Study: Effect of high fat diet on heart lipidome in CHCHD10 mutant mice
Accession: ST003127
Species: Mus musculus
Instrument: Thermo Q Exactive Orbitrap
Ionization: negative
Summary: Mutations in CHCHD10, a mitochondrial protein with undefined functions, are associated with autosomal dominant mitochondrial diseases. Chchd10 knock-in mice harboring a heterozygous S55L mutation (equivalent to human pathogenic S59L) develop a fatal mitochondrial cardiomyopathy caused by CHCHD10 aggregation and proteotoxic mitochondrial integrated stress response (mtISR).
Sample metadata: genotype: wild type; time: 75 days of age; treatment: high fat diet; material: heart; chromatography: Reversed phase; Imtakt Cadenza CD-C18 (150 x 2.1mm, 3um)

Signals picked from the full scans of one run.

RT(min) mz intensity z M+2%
14.79 782.4986 4.8e5 1 15
14.79 901.5071 4.3e5 1 -
14.79 969.4930 1.3e5 1 -
14.79 963.4770 6.1e4 1 -
14.81 900.5767 5.8e5 1 15
14.81 904.5345 9.3e4 1 -
14.81 818.5375 7.0e4 1 -
14.81 907.5351 6.2e4 - -
14.81 1105.4798 5.0e4 - -
14.81 894.5870 4.9e4 - -
14.83 719.4875 2.0e5 - -
14.83 1054.5236 1.9e5 - -
14.83 1071.5113 1.0e5 1 -
14.83 976.5049 8.7e4 1 64
14.83 1116.4933 6.8e4 - -
14.83 911.5577 5.5e4 - -
14.83 803.5547 4.8e4 - -
14.85 1066.4805 7.4e4 1 44
14.85 968.5641 6.8e4 1 -
14.87 935.5369 5.0e5 1 14
14.87 980.5185 3.0e5 1 21
14.87 902.5318 2.8e5 1 -
14.87 934.5217 2.8e5 - -
14.87 1003.5242 2.1e5 1 -
14.87 791.5429 1.6e5 1 -
14.87 921.5573 1.0e5 - -
14.87 970.5227 9.7e4 1 -
14.87 964.5401 9.4e4 - -
14.87 1037.4924 8.9e4 1 50
14.87 1065.4923 6.9e4 - -
14.87 1000.4906 6.5e4 1 -
14.87 1070.4966 6.3e4 - -
14.87 695.9955 5.8e4 - -
14.87 1123.5172 5.2e4 - -
14.87 1064.4820 4.9e4 - -
14.87 1106.4855 4.9e4 1 -
14.89 998.4893 1.3e5 - -
14.89 212.6428 9.6e4 - -
14.89 1117.4979 5.5e4 - -
14.91 1055.5321 1.2e5 1 -
14.91 747.4976 6.9e4 - -
14.91 991.6400 6.8e4 1 -
14.91 1041.4874 5.0e4 - -
14.93 790.5397 2.7e5 - -
14.93 908.5187 2.5e5 1 38
14.93 850.6459 1.7e5 - -
14.93 1048.5060 1.6e5 1 35
14.93 695.4659 1.4e5 - -
14.93 1002.5092 1.3e5 - -
14.93 995.5054 1.3e5 1 68
14.93 236.1052 1.0e5 - -
14.93 720.4906 8.9e4 - -
14.93 965.5188 7.1e4 1 -
14.93 811.5187 5.1e4 - -
14.95 830.4961 8.2e4 1 -
14.95 1012.4941 5.0e4 - -
14.97 927.5223 4.2e5 1 16
14.97 999.4926 8.2e4 - -
14.97 989.4921 7.1e4 - -
14.99 1566.9634 8.2e4 - -
14.99 1063.4906 6.1e4 - -
14.99 943.4966 5.1e4 - -
15.03 1592.0691 2.4e5 1 54
15.03 944.5105 1.3e5 1 -
15.03 895.5335 1.2e5 1 -
15.03 710.4776 1.0e5 1 -
15.03 696.4696 6.0e4 - -
15.05 944.5632 2.2e5 1 19
15.05 863.5623 8.4e4 - -
15.05 866.5471 7.5e4 - -
15.05 960.5286 5.8e4 - -
15.05 1012.5506 5.5e4 - -
15.07 916.4660 2.4e5 1 -
15.07 884.4851 2.3e5 1 15
15.07 906.4669 1.2e5 1 -
15.07 808.5500 1.2e5 1 -
15.07 938.4570 1.1e5 - -
15.07 973.4408 9.1e4 1 40
15.07 934.4388 8.2e4 1 68
15.07 961.5495 6.2e4 - -
15.08 922.4833 5.8e5 1 18
15.08 1574.0224 2.6e5 1 50
15.08 844.4666 2.3e5 1 38
15.08 849.5046 2.2e5 - -
15.08 894.5711 8.4e4 - -
15.08 1566.0542 5.3e4 1 -
15.08 594.4353 5.2e4 1 -
15.10 543.4379 4.1e5 1 14
15.10 939.4728 2.2e5 1 -
15.10 870.4696 1.9e5 - -
15.10 990.4690 1.6e5 1 -
15.10 984.4540 1.5e5 1 -
15.10 1596.0008 1.1e5 1 34
15.10 931.4371 8.3e4 1 -
15.10 517.4226 7.6e4 - -
15.10 933.4536 7.2e4 - -
15.10 1052.4406 6.6e4 - -
15.10 690.0046 6.2e4 - -
15.10 837.4918 6.1e4 1 -
15.10 1041.4288 5.2e4 1 -
15.10 1001.4394 5.1e4 - -
15.12 526.4475 4.3e5 1 13
15.12 765.5768 2.4e5 1 -
15.12 750.5407 1.4e5 1 -
15.12 516.4185 1.3e5 - -
15.12 892.5310 1.3e5 - -
15.12 764.5237 9.2e4 1 -
15.12 1007.4607 8.1e4 1 -
15.12 887.4593 7.1e4 - -
15.12 1475.0588 6.2e4 1 55
15.12 900.4902 5.7e4 - -
15.12 340.2030 5.7e4 - -
15.12 248.9216 4.9e4 - -
15.12 1542.0507 4.8e4 1 -
15.12 309.1709 4.8e4 - -
15.14 936.5259 5.7e4 - -
15.14 956.4601 5.6e4 - -
15.14 673.5249 5.5e4 1 -
15.14 1006.4443 5.0e4 - -
15.16 812.4855 1.1e5 1 -
15.16 869.5276 1.0e5 1 -
15.16 912.4541 8.1e4 - -
15.20 832.5138 2.9e5 - -
15.22 758.4981 3.9e5 1 -
15.22 1398.8102 1.7e5 1 -
15.22 893.5642 1.6e5 - -
15.22 723.5212 6.2e4 - -
15.22 265.1477 5.0e4 - -
15.24 795.5182 2.9e5 1 -
15.24 804.4807 1.9e5 1 26
15.24 821.5352 9.4e4 - -
15.24 821.4737 6.3e4 1 -
15.24 834.5654 5.9e4 - -
15.26 1568.0688 9.8e4 1 -
15.26 960.5303 6.3e4 - -
15.28 812.5225 9.2e4 1 -
15.28 1047.5102 7.7e4 - -
15.28 970.4943 5.9e4 - -
15.28 1400.8145 5.8e4 - -
15.28 1518.0499 5.7e4 1 -
15.28 1046.4956 5.2e4 - -
15.28 996.5131 5.0e4 - -
15.30 900.5766 2.4e5 1 18
15.30 819.5342 1.5e5 - -
15.30 967.6391 8.7e4 1 -
15.30 941.5391 7.0e4 - -
15.30 1092.4932 6.9e4 - -
15.30 1081.4802 5.7e4 - -
15.30 1017.4875 4.9e4 - -
15.32 956.5181 3.7e5 1 -
15.32 910.5212 3.0e5 - -
15.32 1165.9883 1.4e5 - -
15.32 1030.5240 1.3e5 1 60
15.32 978.5075 1.3e5 - -
15.32 946.5214 1.3e5 1 -
15.32 1025.5092 1.1e5 - -
15.32 971.4944 9.5e4 1 78
15.32 1042.4824 6.6e4 1 60
15.32 846.5601 6.6e4 - -
15.32 294.1789 5.7e4 - -
15.32 1570.0750 5.4e4 - -
15.34 784.5135 3.3e5 1 -
15.34 858.5654 2.0e5 1 -
15.34 1013.4937 1.1e5 1 -
15.34 744.4973 7.1e4 - -
15.36 911.5369 4.5e5 1 67
15.36 766.5384 3.3e5 1 27
15.36 823.5505 2.8e5 - -
15.36 820.5116 2.5e5 1 -
15.36 206.6425 1.4e5 - -
15.36 940.5394 9.5e4 - -
15.36 870.5856 7.8e4 - -
15.36 206.5201 5.2e4 - -
15.38 828.4813 1.9e5 1 -
15.38 974.4897 1.9e5 1 46
15.38 1024.5059 1.4e5 - -
15.38 828.4994 1.2e5 - -
15.38 952.5083 9.1e4 - -
15.38 206.8930 8.6e4 2 -
15.40 878.5313 3.7e5 1 -
15.40 845.5566 2.7e5 - -
15.40 958.5213 2.0e5 1 -
15.40 790.5394 1.4e5 1 -
15.40 828.6456 1.4e5 - -
15.40 886.5159 1.3e5 1 -
15.40 1026.5108 8.4e4 - -
15.40 981.5248 6.6e4 - -
15.42 813.5497 1.3e5 - -
15.42 948.5219 7.7e4 - -
15.42 1367.9796 5.1e4 - -
15.43 760.4923 5.5e5 1 -
15.43 723.4971 7.1e4 1 -
15.43 207.1434 5.2e4 - -
15.45 979.5249 1.7e5 - -
15.45 927.5255 1.5e5 1 -
15.45 868.5312 1.4e5 - -
15.45 774.5056 9.9e4 1 -
15.45 836.5227 8.2e4 - -
15.45 969.4918 7.6e4 - -
15.45 954.5057 7.2e4 - -
